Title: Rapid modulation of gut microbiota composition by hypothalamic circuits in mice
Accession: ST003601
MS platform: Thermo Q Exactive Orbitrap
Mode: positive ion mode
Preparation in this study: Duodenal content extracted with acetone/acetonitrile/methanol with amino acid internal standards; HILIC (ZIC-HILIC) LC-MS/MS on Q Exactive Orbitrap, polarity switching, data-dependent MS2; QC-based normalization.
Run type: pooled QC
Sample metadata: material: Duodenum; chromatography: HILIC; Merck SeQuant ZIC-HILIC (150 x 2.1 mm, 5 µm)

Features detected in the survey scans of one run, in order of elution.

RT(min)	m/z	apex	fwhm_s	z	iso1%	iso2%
14.82	383.2034	4.0e4	13	-	-	-
14.82	140.1070	3.3e4	170	-	-	-
14.82	165.1122	3.0e4	112	-	-	-
14.82	184.1080	2.8e4	45	-	-	-
14.82	188.1281	2.7e4	103	-	-	-
14.82	245.1857	2.6e4	29	-	-	-
14.82	162.0582	2.2e4	32	-	-	-
14.87	198.1236	5.8e5	13	-	-	-
14.87	139.0502	8.3e4	170	-	-	-
14.87	474.0984	7.4e4	26	-	-	-
14.87	137.0709	5.2e4	196	-	-	-
14.87	117.1022	4.3e4	138	-	-	-
14.87	121.0839	4.0e4	26	-	-	-
14.87	342.0144	3.9e4	42	-	-	-
14.87	314.9954	3.4e4	55	-	-	-
14.87	657.1643	3.0e4	16	-	-	-
14.87	129.0770	3.0e4	257	-	-	-
14.87	296.0242	2.8e4	26	-	-	-
14.87	298.0896	2.8e4	16	-	-	-
14.87	128.0454	2.7e4	379	-	-	-
14.87	368.9752	2.5e4	32	-	-	-
14.87	168.0655	2.1e4	29	-	-	-
14.92	322.1870	7.0e5	16	1	15	-
14.92	291.0325	1.8e5	35	-	-	-
14.92	331.2335	1.5e5	19	-	-	-
14.92	229.1546	5.2e4	58	-	-	-
14.92	228.0370	5.1e4	39	-	-	-
14.92	112.0393	4.2e4	254	-	-	-
14.92	264.0136	4.1e4	45	-	-	-
14.92	90.0578	4.0e4	13	-	-	-
14.92	307.0063	3.3e4	32	-	-	-
14.92	222.1487	2.5e4	38	-	-	-
14.92	114.0798	2.3e4	113	-	-	-
14.92	185.0919	2.0e4	55	-	-	-
14.98	74.0601	9.0e5	29	-	-	-
14.98	83.0810	1.4e5	29	-	-	-
14.98	114.0993	9.5e4	77	-	-	-
14.98	365.2181	9.3e4	10	-	-	-
14.98	356.1924	9.2e4	13	-	-	-
15.03	136.0618	5.3e5	22	1	7	-
